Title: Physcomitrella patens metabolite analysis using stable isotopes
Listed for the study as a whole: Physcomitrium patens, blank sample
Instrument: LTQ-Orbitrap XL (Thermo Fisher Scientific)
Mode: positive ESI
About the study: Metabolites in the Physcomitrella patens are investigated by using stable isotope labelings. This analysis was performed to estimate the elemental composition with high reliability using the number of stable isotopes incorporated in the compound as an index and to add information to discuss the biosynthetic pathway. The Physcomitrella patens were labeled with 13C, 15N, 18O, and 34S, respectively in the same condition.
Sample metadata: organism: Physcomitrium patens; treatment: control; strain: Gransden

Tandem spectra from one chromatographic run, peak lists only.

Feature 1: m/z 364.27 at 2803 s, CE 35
# mz,abundance
346.97,100

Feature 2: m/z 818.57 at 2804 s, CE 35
# mz,abundance
335.20,7
493.46,4
507.25,100
521.56,4
523.37,8
535.57,10
553.36,54
585.37,7
607.50,4
628.29,6
654.72,7
655.51,6
656.34,13
657.09,4
660.22,29
673.46,4
677.57,8
710.77,5
719.56,6
737.36,4
782.12,4
800.39,25
801.84,8
808.91,5

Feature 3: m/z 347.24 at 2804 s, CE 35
# mz,abundance
145.07,26
163.12,5
185.11,14
217.13,22
229.17,100
255.12,6
273.02,22

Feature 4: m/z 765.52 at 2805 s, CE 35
# mz,abundance
309.31,4
351.37,7
416.95,4
447.47,10
487.40,6
489.21,8
493.40,8
585.35,81
601.46,5
603.44,100
693.67,7
701.45,5
707.50,6
711.54,10
729.43,12
747.12,25
747.84,6

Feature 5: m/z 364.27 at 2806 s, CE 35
# mz,abundance
347.00,100
348.07,12

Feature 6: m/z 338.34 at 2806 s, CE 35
# mz,abundance
149.15,5
163.16,5
177.28,4
184.28,5
212.23,5
226.34,7
240.31,7
254.29,7
268.34,6
282.27,5
303.34,68
320.66,8
321.28,100

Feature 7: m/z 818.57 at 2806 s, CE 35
# mz,abundance
296.43,7
507.44,100
508.36,9
522.15,5
524.46,5
536.32,14
537.55,10
538.47,7
552.47,6
553.54,44
555.14,5
561.13,9
562.38,6
656.37,10
657.27,7
659.67,5
660.36,7
705.27,7
748.59,5
765.27,5
772.27,4
800.25,29

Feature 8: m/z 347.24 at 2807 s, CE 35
# mz,abundance
145.04,28
185.10,13
217.20,21
229.14,100
255.03,5
272.40,4
273.02,22
291.14,4

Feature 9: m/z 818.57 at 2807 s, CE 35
# mz,abundance
507.36,100
508.27,15
525.45,8
538.44,4
553.33,47
554.44,11
639.72,4
657.35,8
734.12,4
801.44,22

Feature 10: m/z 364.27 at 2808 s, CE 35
# mz,abundance
347.02,100

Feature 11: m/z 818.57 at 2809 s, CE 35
# mz,abundance
302.78,4
507.28,100
508.28,13
510.36,4
521.32,9
522.41,16
523.99,5
525.34,7
526.01,10
537.63,9
538.37,14
539.28,5
550.34,4
551.32,5
553.19,65
592.31,5
660.48,11
693.47,8
698.46,4
705.39,9
719.72,11
748.52,4
775.38,5
800.06,32
801.17,5
802.58,5
809.00,6

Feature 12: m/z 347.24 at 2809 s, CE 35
# mz,abundance
145.14,26
185.08,14
217.09,21
229.18,100
255.12,5
273.02,26
291.01,5

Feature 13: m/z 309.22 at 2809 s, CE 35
# mz,abundance
119.09,13
121.15,29
145.02,14
157.15,18
159.07,22
161.23,14
169.06,16
171.13,22
173.14,23
175.13,17
183.15,18
185.23,16
187.18,92
197.18,12
199.28,12
201.01,16
211.16,18
213.20,11
217.18,11
221.24,12
225.14,17
235.12,25
239.15,22
253.14,58
265.19,16
267.29,13
281.20,45
291.23,100

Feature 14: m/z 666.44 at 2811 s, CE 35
# mz,abundance
210.31,8
252.37,9
266.20,7
269.14,9
280.21,12
293.50,8
299.09,7
329.28,9
339.30,62
340.35,19
353.12,7
409.50,11
410.38,29
435.45,10
478.49,12
496.45,14
502.64,10
503.36,45
504.34,25
521.44,9
603.06,7
606.92,6
611.30,8
629.53,24
630.46,12
633.68,8
647.31,97
648.39,100

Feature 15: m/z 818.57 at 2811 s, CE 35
# mz,abundance
335.54,6
408.24,4
437.18,4
446.20,8
503.11,5
505.00,7
507.28,100
508.29,15
509.56,11
511.66,6
521.47,4
522.30,14
525.37,12
537.47,13
539.61,5
549.17,5
553.44,51
597.48,5
638.54,10
639.63,6
656.09,10
656.93,5
660.58,22
697.60,6
799.99,22
800.71,15
809.00,6

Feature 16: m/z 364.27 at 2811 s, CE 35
# mz,abundance
346.95,100

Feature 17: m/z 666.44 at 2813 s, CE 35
# mz,abundance
252.44,9
325.39,9
339.32,52
340.41,22
386.35,7
396.47,7
410.42,35
428.37,10
429.53,6
435.97,10
459.28,9
477.54,6
478.51,18
494.69,8
496.39,28
503.50,17
504.38,15
522.58,7
525.58,10
547.34,6
571.31,7
585.43,15
594.55,9
612.33,16
630.32,10
639.37,6
647.58,40
648.43,100

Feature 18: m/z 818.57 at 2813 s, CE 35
# mz,abundance
323.38,12
349.34,9
506.85,10
507.50,84
508.51,22
509.19,28
510.54,10
525.56,17
535.36,26
537.90,13
551.47,11
553.38,100
562.11,11
655.57,14
657.00,19
657.68,19
661.29,14
673.27,10
674.30,25
719.95,13
731.56,9
743.98,10
746.83,13
748.83,14
758.45,17
782.23,22
791.45,14
800.29,84

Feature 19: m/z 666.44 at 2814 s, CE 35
# mz,abundance
210.77,10
293.35,19
312.23,8
325.41,9
339.40,16
355.65,6
410.35,11
411.36,15
425.30,8
463.30,8
473.44,9
478.49,8
479.34,15
481.13,9
485.27,7
496.37,10
497.43,20
505.27,9
547.58,12
607.40,12
608.45,7
617.22,9
631.10,7
631.78,9
634.91,11
639.56,8
648.49,29
649.50,100

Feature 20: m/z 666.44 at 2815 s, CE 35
# mz,abundance
210.19,7
311.33,5
325.39,4
339.36,33
340.29,6
362.36,5
393.28,4
410.29,16
419.43,4
435.31,16
478.33,4
493.42,7
496.45,7
503.45,35
504.37,15
522.42,5
545.51,6
579.22,4
587.07,5
608.69,4
611.38,10
612.24,5
625.46,8
629.39,13
646.28,7
647.37,100
648.36,37
649.49,13

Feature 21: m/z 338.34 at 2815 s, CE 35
# mz,abundance
135.13,4
149.15,6
163.09,4
212.25,4
226.25,6
240.25,7
254.38,6
268.25,6
282.39,4
303.37,65
321.29,100

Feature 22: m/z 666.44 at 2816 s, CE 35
# mz,abundance
257.05,10
293.04,11
311.49,9
313.16,11
339.23,7
340.51,13
341.30,7
410.34,22
411.34,36
439.06,7
478.54,7
479.25,17
496.26,14
497.38,19
505.39,21
513.37,7
519.40,6
523.41,12
535.56,10
551.40,9
553.36,10
555.97,8
579.37,10
592.67,7
607.43,10
608.57,8
625.25,13
649.25,100

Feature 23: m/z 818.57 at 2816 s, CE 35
# mz,abundance
439.31,10
498.76,9
507.38,63
508.25,18
509.21,33
511.60,10
522.45,14
523.16,8
536.41,10
551.26,14
552.38,17
553.42,100
556.69,11
582.41,9
588.35,9
638.52,8
642.92,8
654.10,8
655.62,29
657.55,8
660.38,23
677.50,26
720.76,10
744.34,10
748.54,10
774.27,12
800.45,69
801.54,33

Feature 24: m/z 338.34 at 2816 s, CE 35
# mz,abundance
135.16,4
210.17,42
252.29,11
280.26,100
303.48,17
304.37,40
321.28,24
322.36,60

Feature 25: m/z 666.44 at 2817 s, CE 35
# mz,abundance
266.33,7
285.34,10
287.37,7
309.39,7
317.41,8
339.36,52
340.47,15
353.23,14
410.20,14
428.64,8
448.49,7
453.47,8
481.29,7
494.03,7
496.27,26
503.15,44
504.60,31
521.27,12
526.91,8
550.84,8
552.24,7
629.36,13
630.51,16
631.46,8
646.57,22
647.29,100
648.33,93
649.40,40

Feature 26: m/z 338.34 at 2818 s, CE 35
# mz,abundance
135.09,4
149.10,6
163.22,5
184.23,4
198.15,4
212.24,5
226.32,6
240.32,7
254.20,7
268.32,6
282.35,5
303.33,66
321.20,100

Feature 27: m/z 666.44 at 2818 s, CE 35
# mz,abundance
301.20,11
307.24,20
355.09,14
369.16,18
373.86,18
375.31,12
385.41,11
389.23,28
410.17,22
411.31,35
476.97,12
478.54,23
496.36,28
497.27,34
523.37,17
531.36,11
550.43,15
569.65,10
575.34,22
577.72,15
593.45,17
606.42,23
607.31,19
625.25,20
631.48,21
639.61,21
648.85,78
649.51,100

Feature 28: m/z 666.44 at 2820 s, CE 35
# mz,abundance
210.30,12
279.13,8
280.28,13
311.36,10
339.39,69
340.42,19
353.31,11
358.50,9
361.99,8
368.31,8
387.30,8
410.21,43
452.22,7
478.38,31
483.56,7
496.37,50
503.32,15
504.56,18
521.51,11
522.28,10
531.14,7
587.65,17
607.46,11
610.98,7
618.29,8
629.12,8
647.24,17
648.38,100

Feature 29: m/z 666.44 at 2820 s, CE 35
# mz,abundance
210.20,6
263.36,6
265.21,10
280.32,13
337.17,6
339.30,24
340.42,9
359.29,5
391.26,7
395.44,7
410.33,15
411.21,10
429.24,9
477.53,7
478.54,16
479.42,6
497.00,5
587.44,6
604.53,7
607.41,15
609.40,11
617.75,11
621.40,10
625.50,9
631.46,14
648.61,33
649.43,100
650.65,7

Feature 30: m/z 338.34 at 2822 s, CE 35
# mz,abundance
111.14,5
135.13,6
149.26,7
163.06,5
170.05,5
177.15,7
184.20,6
191.17,4
198.21,5
210.26,16
212.22,6
226.28,6
240.27,8
252.28,4
254.30,9
268.36,7
279.79,8
280.45,30
282.31,6
303.35,79
304.38,15
320.63,7
321.32,100
322.34,23
